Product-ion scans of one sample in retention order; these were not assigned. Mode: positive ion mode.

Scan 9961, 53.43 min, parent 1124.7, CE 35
1066.7 999
1065.8 284
1106.7 260
1105.8 71
995.6 60
1038.6 47
1096.8 39
994.8 31

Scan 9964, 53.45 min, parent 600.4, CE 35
508.3 999
582.5 780
221.2 397
222.3 248
581.8 243
392.3 205
507.4 201
564.5 147
420.3 140
432.2 129
544.4 121
490.0 120
391.2 101
414.3 90
209.1 88
300.2 87
198.3 83
444.2 78

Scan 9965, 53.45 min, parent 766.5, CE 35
587.4 999
597.4 605
739.6 152
723.3 121
731.2 114
569.5 91
459.0 76
497.3 72
586.3 69
317.4 64
405.2 58
337.5 57
710.2 56
721.5 53
732.2 48
275.1 46
463.4 43
625.8 43

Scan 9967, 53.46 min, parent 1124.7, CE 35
1066.5 999
1106.6 261
995.6 79
1038.6 45
1096.6 32

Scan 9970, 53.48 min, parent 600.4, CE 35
508.5 999
582.3 653
507.4 313
221.1 293
222.3 190
392.3 120
581.3 115
544.4 111
378.2 104
420.3 96
391.4 94
419.4 91
432.4 91
299.3 86
247.3 85
442.3 84
300.3 75
224.3 72

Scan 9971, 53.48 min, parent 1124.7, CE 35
1066.7 999
1106.5 302
1065.8 230
995.6 71
1096.6 45
1038.6 35
864.5 20

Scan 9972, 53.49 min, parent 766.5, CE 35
587.5 999
597.4 749
596.7 220
431.4 164
592.4 138
569.5 136
681.9 117
603.6 95
513.3 85
739.8 82
494.4 75
721.8 69
711.3 57
541.7 53
421.0 51
469.4 51
253.3 51
722.6 50

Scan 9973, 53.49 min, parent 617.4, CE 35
599.3 999
525.3 269
221.1 259
286.3 209
581.4 191
524.1 109
391.4 104
287.3 86
235.2 77
277.3 73
222.2 71
255.1 68
559.5 61
543.4 59
365.3 57
600.7 55
377.2 55
237.3 54

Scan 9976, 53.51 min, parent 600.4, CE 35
508.4 999
582.4 612
507.3 376
581.5 297
221.2 225
222.2 104
544.3 95
442.3 90
564.4 89
237.3 79
378.2 78
419.3 77
365.3 74
287.3 73
281.2 69
223.3 67
392.2 67
300.3 63

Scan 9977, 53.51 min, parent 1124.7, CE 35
1066.5 999
1106.6 263
995.5 76
1096.6 42
1038.5 39

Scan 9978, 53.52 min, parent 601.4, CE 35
509.3 999
583.4 712
508.4 550
582.8 330
221.2 247
222.2 246
393.4 161
521.2 136
565.5 136
379.3 112
300.3 95
286.3 90
491.1 84
223.2 82
282.2 80
209.2 79
507.3 78
275.3 76

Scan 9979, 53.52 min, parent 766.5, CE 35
587.5 999
597.6 585
569.5 206
469.3 174
723.5 168
601.6 142
445.0 138
731.3 124
335.2 120
749.2 101
573.2 98
661.3 87
669.6 82
321.5 63
514.4 61
309.4 55
621.0 53
307.4 51

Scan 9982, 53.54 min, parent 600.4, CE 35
508.4 999
582.4 543
507.5 380
221.1 284
581.6 165
222.1 121
392.3 111
378.3 90
300.4 87
564.3 82
360.3 69
287.3 66
233.3 63
207.3 60
209.4 60
317.5 59
281.3 56
364.3 53

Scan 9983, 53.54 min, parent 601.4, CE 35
509.4 999
583.4 779
508.3 484
221.2 377
222.2 150
379.3 132
565.3 123
287.3 121
392.3 109
521.4 98
391.4 97
365.3 96
300.0 93
247.2 85
223.2 78
393.2 74
353.2 74
197.2 66

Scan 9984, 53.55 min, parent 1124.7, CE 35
1066.5 999
1106.6 218
995.8 54
1038.6 41
1096.6 35

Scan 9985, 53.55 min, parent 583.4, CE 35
565.3 999
491.4 493
221.2 173
509.3 141
375.4 135
403.3 120
547.5 106
349.1 88
275.2 82
303.3 79
209.2 71
357.2 70
287.2 66
425.2 63
527.5 63
235.2 59
297.3 58
197.3 54

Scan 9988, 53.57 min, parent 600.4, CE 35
508.3 999
582.3 834
507.3 664
581.3 503
221.1 308
222.2 158
563.3 102
377.3 99
391.3 99
564.4 98
287.3 94
299.1 91
420.3 91
387.5 91
209.3 82
494.4 80
365.3 79
419.3 79

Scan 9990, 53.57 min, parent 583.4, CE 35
565.4 999
491.3 398
375.4 158
221.2 148
547.5 141
403.3 128
207.2 99
399.4 87
477.3 87
385.4 84
509.2 82
377.2 79
379.2 75
303.1 74
425.3 73
203.1 69
247.3 64
223.1 63

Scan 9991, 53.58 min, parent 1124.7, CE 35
1066.5 999
1106.6 242
995.8 51
1038.6 46
1096.5 46
995.1 32
864.4 28
1067.5 26

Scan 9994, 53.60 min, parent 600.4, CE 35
508.3 999
582.4 588
507.5 293
581.5 274
221.2 250
222.2 150
392.3 110
209.2 92
365.3 90
442.2 87
233.2 85
564.4 80
300.4 74
251.3 72
490.3 71
366.3 70
378.3 67
247.2 67

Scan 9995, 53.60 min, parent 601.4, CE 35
509.3 999
583.3 894
508.4 507
221.3 194
582.3 142
222.2 142
507.5 119
565.4 117
393.4 114
545.3 101
366.3 87
223.3 87
388.4 84
543.4 82
300.3 76
378.3 76
527.2 74
421.4 73

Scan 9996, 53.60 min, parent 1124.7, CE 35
1066.6 999
1065.6 270
1106.6 236
1105.8 78
995.7 61
1096.6 40
1038.6 31
994.6 24

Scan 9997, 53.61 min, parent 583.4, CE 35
565.3 999
491.4 387
221.2 168
403.3 155
375.3 138
509.4 125
547.4 101
301.2 87
425.3 72
237.3 64
527.4 63
295.3 62
287.2 57
247.3 56
286.3 56
185.2 56
397.4 52
207.1 51

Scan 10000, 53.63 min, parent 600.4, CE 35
508.4 999
582.3 894
507.6 469
221.2 390
392.3 171
222.3 164
299.3 118
442.3 116
564.5 116
432.3 109
391.2 108
378.4 102
247.3 86
209.2 82
233.3 81
274.3 81
281.3 79
365.3 78

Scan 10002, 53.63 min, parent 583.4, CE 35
565.3 999
491.4 402
221.2 201
375.3 163
357.4 116
547.5 99
403.3 83
237.0 74
277.1 72
377.2 71
443.2 66
301.3 65
207.2 59
503.4 59
247.1 57
253.2 56
263.2 56
329.3 56

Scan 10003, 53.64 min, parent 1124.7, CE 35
1066.6 999
1106.6 350
1066.0 223
995.5 88
1067.5 52
1038.5 51
1096.6 37
1062.6 25
864.5 23

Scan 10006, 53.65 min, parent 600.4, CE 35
508.3 999
582.4 722
221.1 330
507.3 316
222.1 193
581.3 168
377.3 99
207.2 95
378.3 94
564.3 93
392.3 92
247.1 91
490.2 90
391.3 85
420.3 85
366.3 84
365.2 83
281.2 77

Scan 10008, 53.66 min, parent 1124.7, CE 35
1066.7 999
1065.9 607
1106.7 287
1105.7 114
995.6 84
1038.7 46
1096.7 44
994.5 43
864.5 24
1067.5 21
1037.7 21

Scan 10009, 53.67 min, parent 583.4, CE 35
565.3 999
491.3 352
375.4 194
547.3 148
221.2 143
403.3 124
357.3 73
361.3 70
275.2 68
197.2 64
207.4 63
509.4 62
211.3 60
301.2 57
233.3 54
399.3 50
261.2 49
385.4 45

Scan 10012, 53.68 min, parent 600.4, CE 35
508.4 999
582.3 959
221.2 517
581.3 466
507.3 383
392.2 189
419.4 169
564.4 153
432.3 138
377.4 129
222.2 129
223.2 121
391.2 112
490.4 110
544.2 109
506.6 107
365.3 100
287.3 99

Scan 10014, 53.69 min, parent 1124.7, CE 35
1066.6 999
1106.6 246
1065.9 122
995.7 64
1096.6 42
1038.7 38
1067.6 24
1062.5 20

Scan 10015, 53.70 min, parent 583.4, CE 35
565.4 999
491.3 353
403.3 192
509.3 139
375.2 134
221.2 118
547.4 114
379.3 92
503.3 88
265.2 76
329.2 64
527.4 61
341.6 60
385.3 57
187.2 56
235.2 55
261.4 53
233.1 49

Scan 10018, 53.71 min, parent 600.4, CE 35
508.3 999
582.3 681
221.2 623
222.3 285
507.6 265
420.5 196
432.4 185
544.3 151
392.3 135
365.2 109
209.1 106
352.4 98
197.3 93
203.3 93
581.7 91
564.5 90
299.3 89
366.2 89

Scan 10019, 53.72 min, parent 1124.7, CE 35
1066.6 999
1106.6 244
1065.9 113
995.7 59
1038.5 51
1096.5 49
1067.5 29
864.6 22

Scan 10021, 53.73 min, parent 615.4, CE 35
597.3 999
523.3 708
429.2 215
221.2 189
286.3 130
557.4 129
579.3 115
407.2 112
363.3 103
389.4 97
285.4 87
299.3 84
247.2 78
207.2 77
411.2 72
261.3 69
223.2 69
377.2 67

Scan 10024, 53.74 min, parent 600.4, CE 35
582.3 999
508.4 768
221.1 571
392.3 305
222.1 252
544.3 234
420.3 207
507.4 172
366.3 140
387.3 140
223.2 132
432.3 131
300.3 131
378.3 128
181.1 110
219.3 106
209.2 101
391.2 98

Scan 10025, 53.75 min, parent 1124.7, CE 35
1066.5 999
1106.5 226
995.6 65
1096.6 34
1038.6 31
864.5 21

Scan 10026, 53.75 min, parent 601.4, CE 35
583.4 999
509.4 611
221.2 375
222.3 335
508.3 319
582.5 280
393.3 216
392.3 201
300.1 170
545.3 165
565.5 161
420.3 148
521.3 144
223.3 131
209.2 130
220.6 121
433.3 115
387.8 105

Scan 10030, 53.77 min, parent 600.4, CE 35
582.3 999
508.4 659
221.2 519
581.3 434
507.3 345
419.3 289
391.3 255
392.3 240
222.2 226
420.3 169
432.3 144
209.3 144
387.1 139
564.3 139
544.4 132
388.3 131
543.3 120
377.3 119

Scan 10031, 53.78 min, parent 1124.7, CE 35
1066.6 999
1106.6 277
1065.8 247
995.6 84
1038.6 43
1105.8 41
1096.6 41
864.5 22

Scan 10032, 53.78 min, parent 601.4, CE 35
583.4 999
509.4 364
222.3 322
582.6 306
221.2 263
508.4 206
421.4 189
420.3 185
432.2 174
545.4 170
223.3 149
393.4 138
203.3 133
433.2 132
389.3 127
286.4 111
565.4 106
378.3 106

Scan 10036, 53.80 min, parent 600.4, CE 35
582.3 999
508.4 771
221.1 522
581.7 318
507.5 281
222.2 239
544.3 211
392.4 207
299.2 197
542.3 188
432.5 186
420.3 180
419.2 164
365.1 148
387.2 142
431.6 140
564.3 132
248.3 131

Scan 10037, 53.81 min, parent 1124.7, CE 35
1066.6 999
1106.6 245
1065.7 117
995.6 64
1096.5 43
1038.6 38
1105.9 25

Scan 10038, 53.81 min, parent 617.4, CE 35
599.4 999
221.3 188
581.5 136
391.3 132
431.2 102
525.4 88
233.1 68
287.4 67
239.1 63
286.2 60
315.2 52
225.2 52
263.2 48
435.4 47
299.2 44
270.3 43
237.2 43
379.4 40

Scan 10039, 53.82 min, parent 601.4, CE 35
583.4 999
221.2 452
509.3 437
222.2 246
582.7 246
300.3 233
508.2 230
565.4 210
393.3 186
223.2 167
392.3 138
545.3 134
420.4 132
377.2 131
378.2 127
301.3 125
313.1 125
543.4 115

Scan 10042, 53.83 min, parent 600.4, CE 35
582.4 999
508.3 544
221.3 454
222.3 255
392.3 236
581.7 203
378.3 193
377.4 171
420.3 171
432.2 153
251.2 138
391.4 135
526.2 127
313.3 123
542.3 122
219.2 120
431.3 115
544.3 114

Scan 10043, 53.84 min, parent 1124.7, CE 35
1066.5 999
1106.6 251
995.6 61
1096.5 46
1038.6 30
864.5 23
1067.6 23

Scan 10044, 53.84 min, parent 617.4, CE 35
599.3 999
221.3 215
405.3 208
525.5 161
391.3 143
311.4 141
286.2 140
287.3 103
315.2 97
365.4 94
524.4 90
379.3 90
563.2 81
409.4 77
313.3 70
431.2 68
197.2 66
229.4 64

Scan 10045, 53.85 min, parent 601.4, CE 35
583.3 999
221.2 434
509.4 371
222.2 245
508.2 205
223.2 142
300.2 124
207.3 124
521.2 122
433.3 119
366.3 112
565.4 112
421.3 105
352.1 102
378.3 99
301.3 99
235.2 97
419.0 95

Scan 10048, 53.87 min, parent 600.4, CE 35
582.4 999
508.4 778
221.1 621
581.7 318
564.3 286
222.2 245
420.4 245
391.3 207
544.4 173
414.3 167
392.3 164
207.3 162
432.3 144
542.5 143
378.5 141
197.2 141
507.0 138
233.3 137

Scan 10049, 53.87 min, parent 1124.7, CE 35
1066.5 999
1106.6 250
995.6 70
1038.5 42
1096.6 35
1067.6 23

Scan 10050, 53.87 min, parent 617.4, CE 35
599.5 999
581.3 293
525.4 190
221.2 188
286.3 186
598.7 160
313.2 129
391.2 124
435.2 118
409.9 111
430.5 104
431.3 100
377.3 95
600.4 94
543.4 92
365.5 78
401.5 75
559.4 68

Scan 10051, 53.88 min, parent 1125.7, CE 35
1067.6 999
1107.6 281
1066.7 128
996.7 75
1039.6 42
1097.6 31
865.5 24
1065.8 21

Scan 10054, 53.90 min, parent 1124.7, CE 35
1066.6 999
1065.7 253
1106.6 249
995.7 67
1105.7 47
1096.6 42
1038.6 37
864.6 25
994.7 25
1067.7 22

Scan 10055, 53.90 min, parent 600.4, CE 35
582.4 999
508.4 767
581.5 604
221.2 592
391.3 340
419.3 279
507.3 277
420.4 270
222.2 261
564.5 261
392.2 251
432.3 249
365.4 242
544.3 205
247.2 165
299.2 162
377.3 146
375.2 127

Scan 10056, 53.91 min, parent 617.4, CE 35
599.4 999
581.4 345
286.3 214
237.2 159
525.5 159
221.3 153
207.1 124
351.3 110
392.6 101
554.8 97
379.0 95
451.4 93
542.9 86
390.3 86
201.4 84
235.3 83
287.3 79
365.4 74

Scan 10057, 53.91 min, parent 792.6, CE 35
613.5 999
595.5 237
335.3 219
663.8 187
775.0 172
503.4 167
756.9 167
733.7 166
732.6 146
773.7 123
539.4 116
662.8 113
772.5 111
470.3 83
585.6 78
712.8 76
512.2 75
567.1 75

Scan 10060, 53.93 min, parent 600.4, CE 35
582.4 999
221.1 599
508.3 530
581.4 479
507.2 295
432.4 246
222.2 245
420.2 231
431.3 221
564.5 214
419.3 193
391.2 182
378.3 164
392.3 163
542.4 159
377.3 149
209.3 145
181.2 140

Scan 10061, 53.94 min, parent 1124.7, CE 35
1066.6 999
1106.6 252
1065.7 147
995.6 74
1038.6 43
1096.6 41
1106.0 40
864.6 25
994.6 23

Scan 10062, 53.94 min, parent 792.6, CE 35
613.5 999
335.3 327
773.6 285
775.1 183
732.7 164
566.6 107
397.5 106
471.2 90
735.3 82
532.7 79
631.3 70
543.7 68
504.2 60
291.4 56
609.0 55
697.2 55
733.8 51
497.1 51

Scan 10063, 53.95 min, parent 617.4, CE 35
599.4 999
525.3 377
581.3 253
221.3 237
286.3 235
564.2 212
181.3 124
373.1 98
318.2 97
378.6 93
222.1 93
600.4 93
391.2 91
293.2 89
223.2 86
598.8 79
195.1 76
377.7 75

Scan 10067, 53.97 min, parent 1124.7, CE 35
1066.5 999
1106.6 237
995.6 50
1096.6 35
1038.6 34

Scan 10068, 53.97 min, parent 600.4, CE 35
582.3 999
221.2 611
508.3 554
581.4 393
420.3 304
507.3 284
392.2 283
419.3 224
432.3 222
544.3 218
222.3 186
299.3 178
391.3 165
365.3 165
210.2 157
378.3 156
431.4 154
261.1 153

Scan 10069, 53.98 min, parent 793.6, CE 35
614.5 999
775.9 258
333.4 231
596.5 216
613.5 213
774.6 148
733.8 124
761.6 114
531.4 105
336.4 102
529.4 86
337.7 83
431.6 79
758.3 69
314.9 69
463.5 65
334.9 62
502.4 57

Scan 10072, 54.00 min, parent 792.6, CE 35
613.4 999
595.6 218
757.1 138
335.3 135
773.6 131
732.7 130
774.8 117
471.3 76
451.4 75
539.2 49
733.6 41
333.2 41
493.6 38
491.3 36
760.4 35
423.1 35
419.5 33
405.2 33

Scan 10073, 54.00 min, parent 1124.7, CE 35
1066.5 999
1106.6 244
1096.5 49
995.6 47
1038.5 42
994.9 29
1067.6 28
864.5 21

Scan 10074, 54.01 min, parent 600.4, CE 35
582.4 999
508.2 738
221.2 487
581.5 311
222.2 305
544.4 293
392.3 272
420.3 246
507.5 226
432.3 173
207.2 172
209.3 165
223.3 163
419.3 157
564.5 149
542.4 142
299.2 139
391.2 130

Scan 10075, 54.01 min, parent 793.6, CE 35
614.5 999
758.2 280
613.3 198
596.5 188
774.8 178
336.2 139
747.2 98
488.4 85
497.7 80
333.2 75
540.3 74
435.0 72
405.6 71
530.5 69
773.6 68
406.4 60
335.3 60
548.2 52

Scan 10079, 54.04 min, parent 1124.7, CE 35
1066.5 999
1106.6 229
995.6 69
1038.6 29
1096.7 28
1067.6 21

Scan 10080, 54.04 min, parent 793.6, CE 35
614.4 999
613.4 246
335.5 134
774.9 106
596.2 96
553.6 92
489.5 87
243.2 75
758.4 72
617.5 63
733.6 51
424.5 50
496.9 49
586.7 40
465.4 39
410.2 34
501.2 34
739.1 32

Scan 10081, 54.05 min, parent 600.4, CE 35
582.4 999
508.4 824
221.2 421
392.3 278
222.3 234
432.4 193
507.3 159
581.3 151
378.3 145
420.3 137
419.5 130
299.3 124
391.3 117
564.3 116
209.3 115
207.2 103
544.3 102
377.4 99

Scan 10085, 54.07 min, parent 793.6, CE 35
614.5 999
336.5 143
774.7 142
758.3 119
613.5 99
530.7 82
332.6 75
733.5 67
585.8 60
596.5 58
502.6 55
425.7 46
337.1 45
476.5 44
335.2 44
461.5 42
655.5 41
761.4 40

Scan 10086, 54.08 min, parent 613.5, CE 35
595.4 999
521.4 498
539.4 288
503.4 210
448.2 160
577.3 102
337.3 90
489.3 88
335.3 88
475.4 80
557.4 72
543.5 59
281.3 58
333.2 58
559.5 57
383.3 55
529.3 55
449.2 51

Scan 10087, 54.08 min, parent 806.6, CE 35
613.4 999
335.2 414
595.5 314
337.2 99
521.5 86
503.5 80
548.2 72
333.2 49
543.3 34
261.4 33
259.3 32
539.5 31
317.4 30
489.3 29
529.5 29
341.4 26
241.2 22

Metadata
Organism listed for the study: Spinacia oleracea
MS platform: LTQ-FT (Thermo Fisher Scientific)
This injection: organism: Spinacia oleracea; cultivar: Kanaji; tissue: leaf
Study: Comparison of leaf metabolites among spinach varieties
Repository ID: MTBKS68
